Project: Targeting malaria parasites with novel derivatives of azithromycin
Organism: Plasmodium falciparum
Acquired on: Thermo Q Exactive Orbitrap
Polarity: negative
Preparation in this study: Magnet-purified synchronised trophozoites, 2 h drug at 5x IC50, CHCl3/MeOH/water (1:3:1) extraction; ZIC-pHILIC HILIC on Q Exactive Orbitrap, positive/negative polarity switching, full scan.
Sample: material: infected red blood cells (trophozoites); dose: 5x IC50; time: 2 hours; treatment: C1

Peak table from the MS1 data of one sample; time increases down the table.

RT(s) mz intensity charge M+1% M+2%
754 715.754 3.1e4 - - -
755 253.087 4.2e4 - - -
755 451.305 4.0e4 - - -
756 175.073 8.3e4 - - -
756 629.787 4.4e4 - - -
756 670.758 3.0e4 - - -
757 245.044 1.4e5 - - -
757 242.115 1.0e5 - - -
757 171.078 5.8e4 - - -
757 589.913 5.4e4 - - -
757 210.081 4.3e4 - - -
758 719.264 4.7e4 - - -
758 193.072 3.3e4 - - -
758 702.792 3.0e4 - - -
759 253.218 4.1e4 - - -
759 375.870 3.7e4 - - -
759 279.233 3.3e4 - - -
760 778.793 3.5e4 - - -
761 320.093 4.7e4 - - -
761 100.998 3.2e4 - - -
761 381.204 3.1e4 - - -
761 117.929 3.1e4 - - -
762 406.872 3.1e4 - - -
763 227.167 4.4e4 - - -
764 725.809 3.2e4 - - -
765 460.405 1.2e5 - - -
765 725.317 3.9e4 - - -
765 354.943 3.3e4 - - -
765 692.333 3.0e4 - - -
766 625.906 5.3e4 - - -
766 672.335 4.3e4 - - -
766 943.799 3.6e4 - - -
767 242.042 8.8e4 - - -
767 586.368 3.9e4 - - -
768 374.437 1.5e5 - - -
768 427.419 1.3e5 - - -
768 354.441 1.3e5 - - -
768 308.013 9.1e4 - - -
768 566.370 6.9e4 - - -
768 619.352 5.7e4 - - -
768 513.391 5.0e4 - - -
768 321.455 4.8e4 - - -
769 202.049 1.9e5 1 6 -
769 407.423 1.6e5 2 25 -
769 179.056 1.3e5 - - -
769 453.970 7.7e4 - - -
769 639.350 6.0e4 - - -
769 480.402 5.5e4 - - -
769 325.904 4.8e4 - - -
769 533.384 4.8e4 - - -
770 413.977 9.4e4 - - -
770 519.942 8.7e4 - - -
770 348.005 7.1e4 - - -
770 273.121 6.6e4 - - -
772 559.934 4.3e4 - - -
773 94.981 1.8e5 - - -
774 524.869 3.2e4 - - -
774 193.051 3.1e4 - - -
776 418.857 3.5e4 - - -
777 408.855 6.6e4 - - -
777 683.440 3.9e4 - - -
778 383.115 1.7e5 1 18 -
778 523.822 4.3e4 - - -
779 355.873 5.8e4 - - -
779 662.773 4.2e4 - - -
779 145.984 3.6e4 - - -
779 171.030 3.0e4 - - -
780 201.088 1.4e5 - - -
780 417.857 1.2e5 - - -
780 450.842 9.4e4 - - -
780 161.057 8.4e4 - - -
780 373.885 5.2e4 - - -
780 556.807 5.2e4 - - -
780 458.828 4.1e4 - - -
780 682.770 3.2e4 - - -
781 758.756 4.1e4 - - -
781 683.816 3.9e4 - - -
783 288.157 7.9e4 - - -
784 576.805 4.4e4 - - -
784 176.057 3.6e4 - - -
785 397.860 1.6e5 - - -
785 503.824 6.8e4 - - -
785 325.116 5.9e4 - - -
785 375.870 5.0e4 - - -
785 376.866 4.0e4 - - -
785 504.861 3.7e4 - - -
786 323.883 3.1e4 - - -
787 202.084 1.0e5 - - -
787 434.843 8.6e4 - - -
787 628.771 4.2e4 - - -
787 840.700 3.9e4 - - -
788 290.089 9.6e4 - - -
788 629.905 3.4e4 - - -
788 564.792 3.1e4 - - -
789 94.981 2.1e5 - - -
790 165.040 8.7e4 - - -
790 239.140 4.9e4 - - -
790 246.062 4.6e4 - - -
791 364.874 1.7e5 - - -
792 416.843 7.6e4 - - -
792 258.910 7.2e4 - - -
792 526.838 5.3e4 - - -
792 272.173 4.9e4 - - -
792 505.992 4.6e4 - - -
792 522.807 4.4e4 - - -
793 311.892 1.4e5 - - -
793 436.844 5.5e4 - - -
793 606.781 4.3e4 - - -
793 356.001 3.5e4 - - -
794 344.878 1.8e5 - - -
794 222.915 1.6e5 - - -
794 350.870 5.4e4 - - -
794 244.906 5.3e4 - - -
794 245.115 5.2e4 - - -
795 394.851 1.3e5 - - -
795 531.256 6.2e4 - - -
795 306.898 5.2e4 - - -
795 224.916 4.3e4 - - -
795 589.975 3.9e4 - - -
796 516.332 6.8e4 - - -
796 679.503 5.6e4 - - -
796 483.948 5.4e4 - - -
796 370.873 4.1e4 - - -
797 569.265 7.4e4 1 36 -
797 540.816 3.5e4 - - -
798 291.896 1.9e5 - - -
798 238.913 9.5e4 - - -
798 652.785 6.9e4 - - -
798 204.914 6.0e4 - - -
798 90.971 5.8e4 - - -
798 533.254 5.7e4 - - -
798 456.835 3.9e4 - - -
798 527.975 3.3e4 - - -
798 562.800 3.3e4 - - -
799 175.073 1.3e5 - - -
799 262.908 8.0e4 - - -
799 372.113 5.8e4 - - -
799 611.956 5.5e4 - - -
799 306.142 4.5e4 - - -
799 717.920 3.8e4 - - -
800 328.880 1.6e5 - - -
800 377.983 1.1e5 - - -
800 500.817 9.5e4 - - -
800 328.150 6.9e4 - - -
800 266.149 4.1e4 - - -
800 584.042 3.7e4 - - -
800 412.106 3.1e4 - - -
801 417.976 7.5e4 - - -
801 478.078 4.8e4 - - -
801 356.046 3.9e4 - - -
801 345.080 3.4e4 - - -
801 673.955 3.1e4 - - -
803 310.878 5.9e4 - - -
804 373.449 4.8e4 - - -
804 459.418 4.3e4 - - -
805 143.035 6.4e4 - - -
805 531.974 3.0e4 2 58 -
806 707.914 3.1e4 - - -
807 156.943 1.4e5 - - -
807 300.471 5.3e4 - - -
807 406.435 4.7e4 2 38 -
807 320.467 3.7e4 - - -
807 551.480 3.3e4 - - -
808 390.021 7.2e4 - - -
808 495.985 6.8e4 - - -
808 520.482 6.3e4 - - -
808 542.464 5.7e4 2 47 -
808 353.453 5.1e4 - - -
808 134.048 4.6e4 - - -
808 430.013 4.3e4 - - -
808 342.463 4.1e4 - - -
808 584.455 3.9e4 - - -
808 517.967 3.7e4 - - -
808 615.455 3.2e4 - - -
808 604.464 3.1e4 - - -
809 368.038 1.6e5 1 13 -
809 459.258 9.0e4 1 25 -
809 626.446 4.8e4 - - -
809 562.470 4.2e4 - - -
809 475.483 4.2e4 - - -
810 478.491 1.8e5 2 30 -
810 531.472 9.3e4 - - -
810 277.145 4.4e4 - - -
810 447.490 3.9e4 - - -
810 831.045 3.8e4 - - -
810 539.459 3.8e4 - - -
810 573.464 3.6e4 - - -
810 480.478 3.0e4 - - -
811 489.481 1.3e5 2 35 -
811 347.060 1.3e5 1 18 -
811 509.490 6.2e4 - - -
811 500.472 4.7e4 - - -
811 914.024 4.5e4 - - -
811 486.474 3.8e4 - - -
811 528.465 3.6e4 - - -
811 425.508 3.4e4 - - -
811 726.080 3.3e4 - - -
812 352.862 1.2e5 - - -
812 467.500 1.1e5 2 37 -
812 808.060 9.5e4 1 32 -
812 777.061 7.9e4 2 53 -
812 768.042 7.5e4 1 36 -
812 288.887 6.6e4 - - -
812 852.025 5.7e4 1 48 -
812 788.053 5.6e4 2 71 -
812 724.580 4.5e4 - - -
812 892.039 3.8e4 - - -
812 264.909 3.4e4 - - -
812 584.021 3.4e4 - - -
812 869.999 3.1e4 - - -
813 746.057 2.1e5 1 26 -
813 830.042 1.4e5 - - -
813 358.210 9.6e4 - - -
813 436.500 9.4e4 2 36 -
813 740.045 3.3e4 - - -
813 728.049 3.2e4 - - -
814 706.065 1.1e5 1 24 -
814 259.105 7.9e4 - - -
814 496.479 6.0e4 - - -
814 735.070 5.7e4 2 59 -
814 392.856 5.7e4 - - -
814 507.469 5.5e4 1 41 -
815 549.461 5.1e4 1 27 -
815 122.033 3.8e4 - - -
815 94.925 3.5e4 - - -
815 115.004 3.5e4 - - -
815 455.486 3.4e4 - - -
815 753.558 3.3e4 - - -
815 525.458 3.3e4 - - -
815 121.041 3.2e4 - - -
816 782.036 1.4e5 1 33 47
816 454.488 5.2e4 - - -
816 806.032 4.5e4 - - -
816 465.479 4.0e4 - - -
816 354.860 3.4e4 - - -
816 120.046 3.4e4 - - -
817 286.891 1.6e5 - - -
817 248.895 8.1e4 - - -
817 563.040 5.9e4 - - -
817 346.847 4.9e4 - - -
817 764.031 4.4e4 - - -
817 458.828 4.1e4 - - -
817 142.931 3.8e4 - - -
817 472.476 3.7e4 - - -
818 742.043 1.6e5 1 29 49
818 92.928 1.6e5 - - -
818 158.944 1.5e5 - - -
818 182.923 1.4e5 - - -
818 140.934 9.6e4 - - -
818 804.019 6.5e4 - - -
818 306.854 4.7e4 - - -
818 129.020 4.3e4 - - -
818 841.992 3.8e4 - - -
818 802.001 3.8e4 - - -
818 280.874 3.7e4 - - -
818 410.822 3.6e4 - - -
818 753.056 3.6e4 - - -
819 619.995 1.2e5 1 24 34
819 304.857 7.3e4 - - -
819 344.850 5.2e4 - - -
819 540.012 3.8e4 - - -
819 174.909 3.8e4 - - -
819 866.017 3.4e4 - - -
819 576.032 1.3e5 - - -
819 90.971 7.0e4 - - -
819 160.942 4.9e4 - - -
819 404.805 3.5e4 - - -
819 202.887 3.2e4 - - -
820 240.882 1.4e5 - - -
820 238.885 1.4e5 - - -
820 224.013 6.3e4 - - -
820 800.002 6.1e4 - - -
820 211.084 6.1e4 - - -
820 677.954 4.6e4 - - -
820 859.958 4.1e4 - - -
820 300.838 3.5e4 - - -
821 200.890 1.8e5 - - -
821 256.851 1.6e5 - - -
821 134.918 1.0e5 - - -
821 298.840 6.9e4 - - -
821 578.029 4.8e4 - - -
821 232.868 4.0e4 - - -
822 258.848 1.6e5 - - -
822 487.233 5.9e4 - - -
822 260.845 5.8e4 - - -
822 314.810 3.9e4 - - -
822 296.844 3.8e4 - - -
823 778.020 2.3e5 1 36 83
823 118.952 1.3e5 - - -
823 895.935 8.1e4 1 21 65
823 98.974 7.2e4 - - -
823 414.758 4.6e4 - - -
823 120.949 4.5e4 - - -
823 254.829 4.3e4 - - -
823 103.999 4.0e4 - - -
824 192.876 1.9e5 - - -
824 248.838 1.8e5 - - -
824 252.832 1.7e5 - - -
824 132.921 1.7e5 - - -
824 212.887 1.6e5 - - -
824 837.977 1.4e5 1 26 44
824 835.978 1.2e5 1 29 -
824 953.895 7.2e4 - - -
824 194.873 5.9e4 - - -
824 316.807 5.2e4 - - -
824 227.202 3.9e4 - - -
824 162.839 3.9e4 - - -
824 224.057 3.9e4 - - -
824 547.262 3.3e4 - - -
825 136.892 2.0e5 - - -
825 214.884 1.7e5 - - -
825 190.879 1.3e5 - - -
825 310.790 8.0e4 - - -
825 165.040 7.7e4 - - -
825 893.937 5.9e4 - - -
825 171.832 5.1e4 - - -
825 96.963 5.0e4 - - -
825 270.846 5.0e4 - - -
825 272.843 4.9e4 - - -
825 189.052 4.8e4 - - -
825 332.846 4.5e4 - - -
825 336.840 4.3e4 - - -
825 951.895 4.0e4 - - -
825 306.797 3.7e4 - - -
825 234.869 3.5e4 - - -
825 236.866 3.5e4 - - -
825 115.040 3.3e4 - - -
825 1011.850 3.2e4 - - -
826 308.794 8.1e4 - - -
826 334.844 6.3e4 - - -
826 147.030 4.2e4 - - -
826 955.891 3.8e4 - - -
826 244.068 3.2e4 - - -
827 171.066 5.3e4 - - -
827 187.061 3.8e4 - - -
827 939.644 3.7e4 - - -
827 345.143 3.1e4 - - -
828 193.018 6.0e4 - - -
828 189.077 4.2e4 - - -
828 217.071 3.8e4 - - -
828 173.046 3.7e4 - - -
829 562.589 8.1e4 - - -
829 382.722 5.0e4 - - -
829 244.818 4.5e4 - - -
829 477.893 4.2e4 - - -
829 487.767 3.7e4 - - -
829 499.675 3.0e4 - - -
830 384.719 1.2e5 - - -
830 119.947 9.7e4 - - -
830 560.592 9.0e4 - - -
830 504.631 8.7e4 - - -
830 419.934 7.7e4 - - -
830 558.595 6.0e4 - - -
830 289.058 5.4e4 - - -
830 481.886 5.3e4 - - -
830 417.181 4.3e4 - - -
830 742.547 3.3e4 - - -
830 330.157 3.3e4 - - -
830 655.763 3.2e4 - - -
831 213.017 1.3e5 - - -
831 388.713 8.1e4 - - -
831 245.044 6.0e4 - - -
831 281.066 5.1e4 - - -
831 221.155 4.9e4 - - -
831 318.096 4.7e4 - - -
831 564.586 4.6e4 - - -
831 365.969 4.4e4 - - -
831 595.807 3.2e4 - - -
831 599.801 3.2e4 - - -
831 390.710 3.1e4 - - -
831 597.804 3.1e4 - - -
831 302.777 3.0e4 - - -
832 386.716 1.3e5 - - -
832 324.763 1.3e5 - - -
832 502.634 1.3e5 - - -
832 214.837 7.6e4 - - -
832 121.944 4.1e4 - - -
832 537.849 4.1e4 - - -
832 429.809 3.7e4 - - -
832 545.726 3.1e4 - - -
833 363.972 1.1e5 - - -
833 361.975 1.1e5 - - -
833 330.754 9.7e4 - - -
833 442.678 9.1e4 - - -
833 228.099 4.1e4 - - -
833 506.627 3.9e4 - - -
833 303.049 3.8e4 - - -
833 379.083 3.5e4 - - -
833 170.082 3.3e4 - - -
833 330.801 3.3e4 - - -
834 272.795 2.0e5 - - -
834 471.106 1.3e5 - - -
834 444.674 1.1e5 - - -
834 500.637 7.0e4 - - -
834 446.671 6.9e4 - - -
834 154.928 6.5e4 - - -
834 308.162 5.8e4 - - -
834 412.032 4.6e4 - - -
834 587.024 4.5e4 - - -
834 414.943 4.4e4 - - -
